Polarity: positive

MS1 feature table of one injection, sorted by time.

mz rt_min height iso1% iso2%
428.824 0.33 9.6e3 - -
464.866 0.33 8.2e3 - -
526.928 0.33 7.3e3 - -
514.881 0.33 7.2e3 - -
351.993 0.33 5.1e3 - -
376.976 0.33 5.1e3 - -
197.101 0.34 7.9e3 - -
179.092 0.34 5.1e3 - -
213.077 0.34 1.7e4 - -
196.878 0.34 1.6e4 - -
203.933 0.34 1.2e4 - -
212.853 0.34 1.2e4 - -
180.904 0.34 7.9e3 - -
291.977 0.34 6.4e3 - -
392.957 0.35 4.9e3 - -
229.982 0.35 3.9e3 - -
185.960 0.35 2.1e4 - -
137.071 0.35 1.8e4 - -
495.934 0.35 1.6e4 - -
399.146 0.35 1.5e4 - -
479.959 0.35 1.5e4 11 -
369.032 0.35 1.2e4 - -
432.227 0.35 1.1e4 - -
374.100 0.35 8.7e3 - -
514.342 0.35 8.3e3 - -
353.054 0.35 8.1e3 - -
305.919 0.35 7.2e3 - -
435.987 0.35 6.3e3 - -
238.046 0.35 5.8e3 - -
414.004 0.35 5.7e3 - -
162.956 0.35 5.6e3 - -
350.931 0.35 5.5e3 - -
463.985 0.35 5.4e3 - -
169.058 0.35 5.2e3 - -
452.920 0.35 5.0e3 - -
290.149 0.35 4.9e3 - -
246.183 0.35 4.8e3 - -
321.894 0.35 4.7e3 - -
157.108 0.35 4.4e3 - -
385.005 0.35 4.3e3 - -
333.184 0.35 4.2e3 - -
614.980 0.35 4.1e3 - -
477.267 0.35 4.0e3 - -
151.047 0.35 3.7e3 - -
320.977 0.36 1.3e4 - -
430.018 0.36 1.0e4 - -
467.976 0.36 9.4e3 - -
241.032 0.36 8.5e3 - -
124.999 0.36 7.2e3 - -
305.004 0.36 7.0e3 - -
336.951 0.36 6.7e3 - -
483.951 0.36 6.3e3 - -
457.975 0.36 5.9e3 - -
420.020 0.36 5.3e3 - -
533.269 0.36 4.5e3 - -
331.199 0.36 3.9e3 - -
527.075 0.36 2.4e4 - -
84.044 0.36 2.2e4 - -
304.164 0.36 9.0e3 - -
102.055 0.36 8.7e3 - -
445.994 0.36 8.3e3 - -
221.187 0.36 5.1e3 - -
549.059 0.36 5.1e3 - -
533.084 0.36 5.1e3 - -
195.004 0.36 5.1e3 - -
504.184 0.36 4.8e3 - -
272.065 0.36 4.4e3 - -
253.011 0.36 4.2e3 - -
217.083 0.36 3.9e3 - -
284.081 0.37 2.1e4 - -
126.022 0.37 2.0e4 - -
219.050 0.37 1.4e4 - -
334.041 0.37 8.6e3 - -
365.107 0.37 8.3e3 - -
364.049 0.37 7.6e3 - -
381.082 0.37 7.3e3 - -
324.055 0.37 6.4e3 - -
306.064 0.37 6.4e3 - -
322.038 0.37 4.9e3 - -
356.020 0.37 4.2e3 - -
360.068 0.37 4.2e3 - -
114.066 0.37 6.1e3 - -
568.190 0.38 2.4e4 17 -
171.150 0.38 2.0e4 - -
90.055 0.38 1.8e4 - -
487.034 0.38 7.3e3 - -
262.103 0.38 6.0e3 - -
300.057 0.38 5.3e3 - -
138.055 0.38 4.8e3 - -
471.065 0.38 4.7e3 - -
730.246 0.38 3.7e3 32 -
227.066 0.38 3.7e3 - -
264.121 0.38 1.7e4 - -
298.055 0.38 1.7e4 - -
584.167 0.38 1.6e4 19 -
296.001 0.38 7.6e3 - -
292.112 0.38 7.1e3 - -
661.325 0.38 5.8e3 - -
308.094 0.38 5.7e3 - -
422.112 0.38 4.8e3 - -
177.006 0.38 4.5e3 - -
406.134 0.38 3.8e3 - -
230.097 0.39 2.3e4 - -
276.120 0.39 1.6e4 - -
144.101 0.39 1.5e4 - -
345.218 0.39 1.2e4 - -
362.016 0.39 1.1e4 - -
314.082 0.39 1.0e4 - -
488.287 0.39 8.9e3 - -
369.252 0.39 7.4e3 23 -
417.247 0.39 7.3e3 - -
263.018 0.39 7.2e3 - -
344.087 0.39 6.6e3 - -
546.305 0.39 6.4e3 - -
329.196 0.39 6.2e3 - -
388.228 0.39 5.8e3 - -
475.267 0.39 4.7e3 - -
590.288 0.39 4.6e3 - -
548.302 0.39 3.9e3 - -
176.038 0.40 2.2e4 - -
370.056 0.40 1.7e4 - -
542.371 0.40 1.7e4 26 -
152.056 0.40 1.5e4 - -
188.129 0.40 1.5e4 - -
386.034 0.40 1.5e4 - -
112.050 0.40 1.4e4 - -
360.225 0.40 1.3e4 - -
347.029 0.40 1.3e4 - -
346.042 0.40 1.3e4 - -
186.108 0.40 1.3e4 - -
229.121 0.40 1.2e4 - -
231.098 0.40 1.2e4 - -
324.062 0.40 1.2e4 - -
137.047 0.40 1.1e4 - -
238.039 0.40 1.0e4 - -
386.241 0.40 1.0e4 - -
88.021 0.40 1.0e4 - -
418.268 0.40 9.4e3 - -
277.103 0.40 9.0e3 - -
333.144 0.40 8.9e3 - -
187.110 0.40 8.8e3 - -
363.190 0.40 8.5e3 - -
306.135 0.40 8.5e3 - -
402.023 0.40 7.8e3 - -
272.173 0.40 7.7e3 - -
429.261 0.40 7.5e3 - -
517.273 0.40 7.3e3 - -
484.286 0.40 7.1e3 - -
363.002 0.40 6.8e3 - -
343.213 0.40 6.3e3 - -
461.273 0.40 6.1e3 - -
305.148 0.40 6.0e3 - -
547.294 0.40 6.0e3 - -
402.245 0.40 6.0e3 - -
303.206 0.40 5.7e3 - -
201.089 0.40 5.6e3 - -
315.206 0.40 5.4e3 - -
473.278 0.40 5.3e3 - -
397.218 0.40 4.9e3 - -
487.294 0.40 4.8e3 - -
408.017 0.40 4.6e3 - -
228.081 0.40 4.4e3 - -
501.311 0.40 3.8e3 - -
192.159 0.40 1.5e4 10 -
541.305 0.40 1.4e4 - -
246.183 0.40 8.2e3 - -
327.070 0.40 7.8e3 - -
483.299 0.40 7.0e3 - -
311.968 0.40 6.6e3 - -
189.126 0.40 4.9e3 - -
527.287 0.40 3.8e3 - -
405.212 0.41 1.9e4 - -
145.050 0.41 5.8e3 - -
192.033 0.41 5.1e3 - -
147.114 0.41 3.7e3 - -
161.981 0.42 6.5e3 - -
296.068 0.43 1.3e4 10 -
204.997 0.43 9.0e3 - -
193.931 0.43 6.9e3 - -
136.932 0.44 2.0e4 - -
218.154 0.44 4.9e3 - -
218.983 0.45 9.6e3 - -
265.023 0.45 4.6e3 - -
218.151 0.45 4.8e3 - -
630.075 0.46 3.9e3 - -
195.970 0.47 1.5e4 - -
270.952 0.47 4.5e3 - -
172.977 0.47 3.9e3 - -
128.951 0.48 1.3e4 - -
646.044 0.48 9.1e3 - -
112.007 0.49 3.8e3 - -
347.028 0.50 8.9e3 - -
159.968 0.50 4.8e3 - -
154.991 0.50 4.1e3 - -
404.022 0.50 3.9e3 - -
156.042 0.51 7.4e3 - -
362.995 0.51 6.8e3 - -
142.976 0.51 4.7e3 - -
381.006 0.51 4.4e3 - -
404.017 0.51 3.7e3 - -
110.009 0.51 1.5e4 15 -
146.028 0.51 6.2e3 - -
214.918 0.51 6.1e3 - -
167.013 0.52 4.2e3 - -
141.002 0.52 1.4e4 - -
88.023 0.52 1.0e4 - -
151.036 0.52 6.7e3 - -
160.134 0.53 1.6e4 9 -
202.038 0.53 9.7e3 - -
653.101 0.53 4.0e3 - -
274.188 0.54 1.1e4 - -
189.125 0.54 8.8e3 - -
346.037 0.54 5.8e3 - -
404.028 0.54 5.2e3 - -
269.160 0.54 5.1e3 - -
196.985 0.54 4.0e3 - -
113.034 0.54 1.8e4 - -
112.051 0.54 1.7e4 - -
416.227 0.54 1.4e4 - -
370.050 0.54 1.3e4 - -
186.114 0.54 9.6e3 - -
324.060 0.54 9.4e3 - -
361.185 0.54 6.8e3 - -
303.203 0.54 4.7e3 - -
347.155 0.54 3.9e3 - -
272.169 0.54 3.8e3 - -
362.010 0.54 3.7e3 - -
203.140 0.55 2.3e4 - -
192.159 0.55 1.3e4 8 -
124.040 0.55 8.2e3 - -
287.980 0.55 7.5e3 - -
387.006 0.55 4.5e3 - -
260.043 0.55 4.5e3 - -
499.983 0.55 4.4e3 - -
420.021 0.55 4.0e3 - -
170.012 0.55 2.2e4 5 -
226.961 0.55 2.1e4 - -
128.986 0.55 1.5e4 - -
236.073 0.55 1.3e4 - -
173.011 0.55 6.1e3 - -
316.990 0.55 4.4e3 - -
139.018 0.55 4.0e3 - -
244.971 0.55 3.8e3 - -
110.976 0.56 2.1e4 - -
188.024 0.56 1.9e4 - -
309.049 0.56 1.5e4 9 -
119.020 0.56 1.2e4 - -
154.035 0.56 6.4e3 - -
191.982 0.56 3.8e3 - -
290.135 0.56 6.6e3 19 -
145.050 0.56 5.4e3 - -
183.007 0.56 3.8e3 - -
346.997 0.57 1.3e4 - -
302.971 0.57 5.9e3 - -
393.002 0.57 4.7e3 - -
158.506 0.57 4.0e3 - -
167.510 0.57 3.7e3 - -
96.045 0.57 6.0e3 - -
271.687 0.57 4.8e3 - -
135.029 0.58 5.6e3 - -
265.023 0.59 2.0e4 - -
308.091 0.59 1.3e4 12 8
324.045 0.59 1.1e4 - -
206.021 0.59 3.8e3 - -
193.003 0.60 1.7e4 - -
156.020 0.60 6.6e3 14 -
300.010 0.60 4.5e3 - -
110.035 0.60 2.3e4 - -
205.021 0.60 1.7e4 - -
272.967 0.60 1.6e4 - -
237.989 0.60 1.4e4 - -
357.036 0.60 1.3e4 21 -
409.000 0.60 1.1e4 10 -
374.029 0.60 1.0e4 - -
311.030 0.60 8.0e3 15 -
117.520 0.60 7.7e3 - -
120.020 0.60 6.1e3 - -
108.514 0.60 6.1e3 - -
295.064 0.61 9.5e3 - -
239.006 0.61 5.0e3 - -
499.027 0.61 4.4e3 - -
258.946 0.63 4.8e3 - -
213.016 0.63 4.0e3 - -
404.015 0.64 6.4e3 - -
347.023 0.64 6.3e3 - -
298.040 0.64 4.6e3 - -
229.155 0.64 1.1e4 13 -
282.119 0.66 9.5e3 - -
405.207 0.67 2.1e4 17 3
405.211 0.67 2.1e4 17 3
269.529 0.68 5.0e3 - -
130.050 0.68 2.0e4 - -
250.093 0.68 8.5e3 13 -
202.517 0.68 7.0e3 - -
232.013 0.68 5.9e3 - -
158.155 0.68 3.8e3 10 -
236.995 0.69 2.0e4 - -
223.032 0.69 8.8e3 - -
279.096 0.69 4.6e3 - -
258.035 0.69 3.8e3 - -
241.156 0.70 1.3e4 - -
370.051 0.70 4.5e3 - -
128.951 0.73 1.6e4 - -
218.980 0.73 4.0e3 - -
227.066 0.74 6.0e3 - -
298.044 0.75 6.2e3 - -
218.977 0.75 4.2e3 - -
236.073 0.76 1.5e4 - -
79.019 0.77 4.7e3 - -
215.093 0.78 6.1e3 - -
159.969 0.79 8.7e3 - -
218.151 0.80 5.5e3 - -
118.123 0.80 5.0e3 - -
205.121 0.81 8.1e3 - -
329.030 0.82 2.2e4 13 -
203.009 0.82 7.9e3 - -
279.096 0.82 5.0e3 - -
181.026 0.82 4.7e3 - -
402.010 0.82 3.7e3 - -
113.035 0.83 9.1e3 - -
171.535 0.83 7.0e3 - -
364.066 0.83 1.0e4 14 -
313.052 0.83 4.1e3 - -
162.529 0.84 5.5e3 17 -
269.160 0.84 1.5e4 17 -
401.049 0.85 7.4e3 - -
317.218 0.85 3.8e3 19 -
198.007 0.85 8.5e3 - -
156.980 0.86 1.2e4 - -
338.055 0.86 1.1e4 18 -
216.017 0.86 9.9e3 - -
317.998 0.86 8.5e3 12 -
250.057 0.86 4.0e3 - -
137.079 0.86 2.1e4 5 -
204.063 0.86 1.4e4 - -
118.066 0.86 1.0e4 - -
121.065 0.86 8.6e3 9 -
401.101 0.86 8.4e3 - -
283.024 0.86 8.2e3 - -
260.199 0.86 6.8e3 - -
189.124 0.86 5.7e3 10 -
211.107 0.86 4.5e3 - -
254.112 0.87 7.1e3 - -
232.129 0.87 5.6e3 - -
220.026 0.87 5.0e3 - -
248.152 0.88 9.2e3 - -
215.098 0.88 6.1e3 - -
279.092 0.90 6.0e3 - -
189.007 0.92 5.9e3 - -
86.097 0.92 2.3e4 6 -
216.056 0.92 2.2e4 7 -
279.096 0.93 6.4e3 - -
205.065 0.93 4.2e3 - -
257.979 0.96 3.8e3 - -
175.110 0.96 4.8e3 - -
187.108 0.96 4.0e3 - -
176.038 0.97 2.1e4 6 -
233.115 0.97 1.8e4 - -
219.135 0.97 1.5e4 10 -
279.092 0.97 5.7e3 - -
260.199 0.98 5.4e3 - -
170.066 0.98 5.0e3 23 -
174.149 0.98 4.1e3 - -
275.090 0.99 5.9e3 - -
232.029 0.99 4.7e3 - -
301.144 1.00 2.0e4 11 -
347.149 1.00 1.8e4 18 4
319.153 1.00 1.4e4 - -
470.187 1.00 1.1e4 17 -
229.121 1.00 1.1e4 - -
399.111 1.00 1.1e4 - -
234.065 1.00 9.6e3 - -
200.076 1.00 7.2e3 - -
364.139 1.00 6.8e3 - -
300.006 1.00 6.7e3 - -
268.020 1.00 4.7e3 - -
454.217 1.00 4.6e3 - -
488.195 1.00 3.8e3 24 -
331.173 1.00 3.8e3 26 23
432.239 1.00 2.1e4 18 -
233.043 1.00 7.4e3 - -
360.181 1.00 4.4e3 15 -
88.953 1.02 2.2e4 - -
77.039 1.02 1.5e4 - -
198.941 1.02 1.2e4 - -
88.022 1.02 1.0e4 - -
318.878 1.02 9.7e3 - -
220.876 1.02 9.4e3 - -
91.054 1.02 7.4e3 - -
280.094 1.02 5.0e3 - -
443.067 1.02 4.4e3 - -
385.128 1.03 1.1e4 24 -
307.085 1.04 1.6e4 27 -
326.056 1.05 6.1e3 28 -
236.073 1.06 1.7e4 - -
165.047 1.06 6.1e3 - -
264.144 1.06 4.5e3 34 -
257.979 1.08 4.7e3 - -
236.070 1.09 2.0e4 - -
220.026 1.09 3.9e3 - -
